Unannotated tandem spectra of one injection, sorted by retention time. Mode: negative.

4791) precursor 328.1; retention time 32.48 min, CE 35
234.0 : 2 | 310.1 : 100 | 311.0 : 17

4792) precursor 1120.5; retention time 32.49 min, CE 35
560.2 : 18 | 561.4 : 3 | 604.1 : 12 | 605.3 : 3 | 622.3 : 4 | 656.2 : 7 | 664.2 : 18 | 665.1 : 4 | 700.2 : 5 | 722.2 : 17 | 723.3 : 5 | 766.4 : 8 | 767.4 : 4 | 826.3 : 7 | 827.3 : 4 | 854.3 : 21 | 855.4 : 5 | 884.3 : 13 | 885.3 : 4 | 898.2 : 16 | 899.3 : 4 | 916.5 : 9 | 917.4 : 4 | 928.2 : 19 | 929.3 : 6 | 946.3 : 9 | 958.3 : 40 | 959.4 : 12 | 970.3 : 3 | 988.3 : 50 | 989.3 : 24 | 1016.3 : 3 | 1060.3 : 48 | 1061.3 : 21 | 1078.3 : 100 | 1079.4 : 38

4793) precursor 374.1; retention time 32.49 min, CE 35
328.0 : 100 | 341.1 : 3

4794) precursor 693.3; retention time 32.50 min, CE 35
287.1 : 2 | 405.1 : 4 | 415.1 : 9 | 536.1 : 17 | 537.1 : 5 | 589.2 : 4 | 599.4 : 4 | 600.3 : 2 | 601.2 : 4 | 603.2 : 4 | 613.0 : 2 | 614.6 : 4 | 615.3 : 5 | 616.3 : 2 | 625.2 : 3 | 631.1 : 4 | 632.3 : 5 | 633.1 : 43 | 634.2 : 18 | 643.1 : 30 | 644.1 : 12 | 645.1 : 5 | 646.1 : 2 | 647.1 : 3 | 657.1 : 8 | 658.2 : 2 | 659.1 : 5 | 661.1 : 74 | 662.2 : 27 | 663.1 : 17 | 664.1 : 6 | 673.2 : 3 | 675.2 : 100 | 676.2 : 37

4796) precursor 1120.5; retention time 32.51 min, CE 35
560.3 : 14 | 561.3 : 4 | 604.3 : 6 | 622.2 : 5 | 623.3 : 2 | 656.2 : 4 | 664.1 : 14 | 665.1 : 5 | 700.2 : 6 | 722.3 : 22 | 723.4 : 6 | 766.2 : 7 | 767.4 : 2 | 826.3 : 7 | 854.3 : 21 | 855.4 : 8 | 884.4 : 12 | 885.3 : 3 | 898.3 : 12 | 899.3 : 5 | 916.4 : 8 | 917.2 : 4 | 928.5 : 10 | 929.4 : 6 | 946.4 : 9 | 947.4 : 5 | 958.3 : 29 | 959.4 : 11 | 988.3 : 55 | 989.4 : 25 | 998.5 : 2 | 1016.2 : 4 | 1060.3 : 45 | 1061.4 : 19 | 1078.4 : 100 | 1079.4 : 38

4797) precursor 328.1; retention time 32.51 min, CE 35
234.0 : 2 | 310.1 : 100 | 311.1 : 19

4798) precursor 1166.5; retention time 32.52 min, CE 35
905.9 : 2 | 996.2 : 2 | 1001.1 : 6 | 1002.2 : 3 | 1003.1 : 3 | 1005.7 : 43 | 1006.8 : 6 | 1043.1 : 3 | 1104.5 : 3 | 1118.2 : 43 | 1119.3 : 25 | 1120.3 : 100 | 1121.5 : 7 | 1122.6 : 3 | 1141.1 : 5 | 1142.1 : 2 | 1143.3 : 3 | 1144.3 : 4 | 1145.3 : 5

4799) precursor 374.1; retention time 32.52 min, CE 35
328.0 : 100 | 341.1 : 3

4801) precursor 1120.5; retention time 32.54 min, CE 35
560.3 : 17 | 561.3 : 4 | 604.2 : 7 | 605.3 : 2 | 622.4 : 3 | 656.2 : 4 | 664.2 : 16 | 665.2 : 3 | 668.3 : 2 | 722.3 : 17 | 723.3 : 6 | 761.2 : 3 | 766.2 : 8 | 826.3 : 9 | 854.3 : 23 | 855.3 : 8 | 884.3 : 7 | 885.3 : 3 | 898.3 : 13 | 899.4 : 5 | 916.3 : 11 | 917.4 : 3 | 928.2 : 15 | 929.3 : 5 | 946.3 : 10 | 947.3 : 4 | 958.3 : 40 | 959.4 : 10 | 970.5 : 2 | 988.2 : 53 | 989.3 : 20 | 1060.3 : 44 | 1061.4 : 18 | 1078.3 : 100 | 1079.4 : 38

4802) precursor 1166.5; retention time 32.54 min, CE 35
1004.4 : 2 | 1005.8 : 23 | 1006.8 : 5 | 1085.8 : 2 | 1118.3 : 33 | 1119.5 : 37 | 1120.3 : 100 | 1121.2 : 3 | 1122.1 : 7 | 1142.8 : 3 | 1144.4 : 6 | 1145.5 : 5 | 1146.3 : 3 | 1147.2 : 3

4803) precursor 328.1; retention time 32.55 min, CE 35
310.0 : 100 | 311.1 : 18

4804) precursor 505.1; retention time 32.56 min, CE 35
160.9 : 12 | 181.0 : 16 | 323.1 : 19 | 324.1 : 4 | 343.0 : 100 | 344.0 : 14

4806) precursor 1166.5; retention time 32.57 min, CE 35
1005.9 : 14 | 1007.1 : 2 | 1118.2 : 32 | 1119.1 : 16 | 1120.2 : 100 | 1121.2 : 5 | 1122.2 : 3 | 1140.9 : 4 | 1143.1 : 2 | 1144.3 : 6 | 1145.4 : 3 | 1146.4 : 2 | 1147.5 : 2

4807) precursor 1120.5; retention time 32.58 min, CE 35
560.2 : 16 | 561.2 : 2 | 604.2 : 5 | 605.3 : 2 | 622.3 : 4 | 656.2 : 4 | 664.3 : 18 | 665.3 : 4 | 722.3 : 19 | 723.4 : 6 | 766.2 : 6 | 767.1 : 2 | 826.3 : 9 | 827.4 : 3 | 854.3 : 21 | 855.3 : 6 | 884.3 : 10 | 885.4 : 3 | 898.3 : 12 | 899.4 : 3 | 916.3 : 7 | 917.4 : 4 | 928.2 : 7 | 929.2 : 3 | 946.3 : 8 | 947.3 : 3 | 958.3 : 35 | 959.4 : 11 | 988.3 : 48 | 989.4 : 24 | 1016.2 : 3 | 1042.3 : 3 | 1060.3 : 36 | 1061.4 : 14 | 1078.3 : 100 | 1079.4 : 39

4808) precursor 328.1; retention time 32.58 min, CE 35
234.1 : 2 | 310.0 : 100 | 311.0 : 20

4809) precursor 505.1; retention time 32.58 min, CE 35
160.9 : 11 | 181.0 : 15 | 323.0 : 24 | 324.2 : 3 | 343.0 : 100 | 344.1 : 16

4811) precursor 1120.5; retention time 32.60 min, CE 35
398.3 : 2 | 560.2 : 18 | 561.3 : 2 | 604.2 : 6 | 605.1 : 2 | 622.3 : 5 | 664.3 : 15 | 665.4 : 4 | 722.2 : 19 | 723.4 : 6 | 760.3 : 5 | 766.3 : 6 | 826.2 : 11 | 827.4 : 3 | 854.3 : 22 | 855.2 : 8 | 884.3 : 8 | 885.3 : 4 | 898.3 : 11 | 899.3 : 3 | 911.6 : 3 | 916.3 : 14 | 928.2 : 11 | 929.2 : 4 | 946.4 : 9 | 947.4 : 3 | 958.3 : 34 | 959.3 : 13 | 988.3 : 54 | 989.3 : 22 | 1042.1 : 2 | 1060.4 : 43 | 1061.3 : 16 | 1078.3 : 100 | 1079.3 : 37 | 1102.4 : 3

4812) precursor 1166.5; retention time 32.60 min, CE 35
1005.7 : 18 | 1006.7 : 3 | 1043.2 : 2 | 1118.3 : 65 | 1119.4 : 52 | 1120.2 : 100 | 1121.3 : 3 | 1144.4 : 3 | 1145.5 : 5

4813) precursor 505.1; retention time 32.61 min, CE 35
160.9 : 11 | 181.0 : 16 | 323.1 : 20 | 324.0 : 4 | 343.0 : 100 | 344.0 : 13

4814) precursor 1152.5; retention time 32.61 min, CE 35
1106.2 : 100

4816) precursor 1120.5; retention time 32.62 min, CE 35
398.3 : 2 | 560.3 : 12 | 561.3 : 4 | 604.3 : 5 | 605.2 : 2 | 622.4 : 4 | 656.1 : 3 | 664.2 : 18 | 665.2 : 6 | 700.0 : 3 | 722.3 : 17 | 723.2 : 7 | 760.2 : 3 | 761.4 : 2 | 766.3 : 5 | 826.2 : 10 | 827.3 : 2 | 854.2 : 19 | 855.3 : 8 | 884.3 : 10 | 898.1 : 10 | 899.4 : 5 | 916.3 : 8 | 928.2 : 11 | 929.4 : 6 | 946.3 : 12 | 947.4 : 4 | 958.3 : 30 | 959.3 : 12 | 988.3 : 60 | 989.3 : 18 | 1016.4 : 4 | 1060.3 : 35 | 1061.4 : 14 | 1078.3 : 100 | 1079.3 : 39

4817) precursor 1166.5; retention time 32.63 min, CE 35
1005.8 : 6 | 1118.3 : 60 | 1119.4 : 39 | 1120.3 : 100

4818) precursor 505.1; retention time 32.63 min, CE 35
160.9 : 11 | 181.0 : 15 | 323.0 : 24 | 324.0 : 3 | 343.0 : 100 | 344.1 : 15

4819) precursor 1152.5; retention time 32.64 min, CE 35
1106.3 : 100

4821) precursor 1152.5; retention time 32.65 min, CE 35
1106.3 : 100

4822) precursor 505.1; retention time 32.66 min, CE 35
161.0 : 13 | 181.0 : 16 | 323.0 : 24 | 324.1 : 3 | 343.0 : 100 | 344.1 : 15

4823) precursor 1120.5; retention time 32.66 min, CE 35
398.2 : 3 | 560.2 : 17 | 561.3 : 2 | 604.4 : 5 | 622.4 : 4 | 656.3 : 3 | 664.2 : 16 | 665.3 : 3 | 700.3 : 3 | 722.2 : 17 | 723.3 : 7 | 760.2 : 3 | 766.3 : 6 | 826.2 : 6 | 827.3 : 3 | 854.3 : 17 | 855.4 : 9 | 884.3 : 5 | 885.3 : 3 | 898.3 : 9 | 916.5 : 10 | 917.4 : 2 | 928.3 : 9 | 929.4 : 4 | 946.3 : 12 | 947.3 : 4 | 957.7 : 3 | 958.3 : 32 | 959.4 : 15 | 988.3 : 46 | 989.4 : 13 | 1016.3 : 2 | 1060.3 : 40 | 1061.4 : 13 | 1078.4 : 100 | 1079.4 : 46

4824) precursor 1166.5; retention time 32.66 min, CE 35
1005.9 : 4 | 1118.3 : 41 | 1119.4 : 33 | 1120.3 : 100

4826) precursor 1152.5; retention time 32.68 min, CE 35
1106.2 : 100

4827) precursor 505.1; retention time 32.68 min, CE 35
161.0 : 11 | 181.0 : 18 | 182.0 : 2 | 323.0 : 24 | 324.1 : 4 | 343.0 : 100 | 344.1 : 16

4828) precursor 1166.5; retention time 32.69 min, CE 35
1005.8 : 3 | 1118.2 : 33 | 1119.4 : 27 | 1120.3 : 100

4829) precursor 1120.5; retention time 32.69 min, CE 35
505.2 : 5 | 560.2 : 14 | 561.4 : 5 | 604.4 : 8 | 622.4 : 4 | 664.3 : 18 | 665.3 : 3 | 722.2 : 19 | 723.4 : 5 | 766.1 : 7 | 767.3 : 3 | 772.3 : 2 | 826.2 : 8 | 827.1 : 3 | 854.3 : 18 | 855.4 : 7 | 884.2 : 10 | 898.3 : 11 | 899.4 : 5 | 916.4 : 10 | 917.2 : 3 | 928.3 : 8 | 929.1 : 3 | 946.3 : 8 | 947.4 : 3 | 958.3 : 43 | 959.4 : 11 | 986.3 : 3 | 988.3 : 63 | 989.3 : 22 | 1058.3 : 5 | 1060.4 : 37 | 1061.4 : 14 | 1078.3 : 100 | 1079.4 : 39 | 1102.6 : 2

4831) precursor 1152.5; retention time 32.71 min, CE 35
1106.2 : 100

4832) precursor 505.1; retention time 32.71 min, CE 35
160.9 : 14 | 181.0 : 17 | 323.1 : 27 | 324.1 : 5 | 343.0 : 100 | 344.0 : 14

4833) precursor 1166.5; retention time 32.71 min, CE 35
1118.2 : 36 | 1119.5 : 31 | 1120.3 : 100

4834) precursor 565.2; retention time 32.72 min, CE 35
271.0 : 100 | 272.0 : 15 | 445.0 : 8 | 527.1 : 5

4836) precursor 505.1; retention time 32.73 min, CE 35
161.0 : 12 | 180.9 : 13 | 323.0 : 20 | 343.0 : 100 | 344.1 : 13

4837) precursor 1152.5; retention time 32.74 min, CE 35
1106.2 : 100

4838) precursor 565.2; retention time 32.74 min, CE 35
270.9 : 100 | 272.0 : 13 | 445.0 : 8 | 527.0 : 4

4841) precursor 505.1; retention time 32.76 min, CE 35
160.9 : 13 | 181.0 : 14 | 323.0 : 22 | 324.0 : 4 | 343.1 : 100 | 344.0 : 14

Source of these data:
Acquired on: Thermo Scientific LTQ FT
Accession: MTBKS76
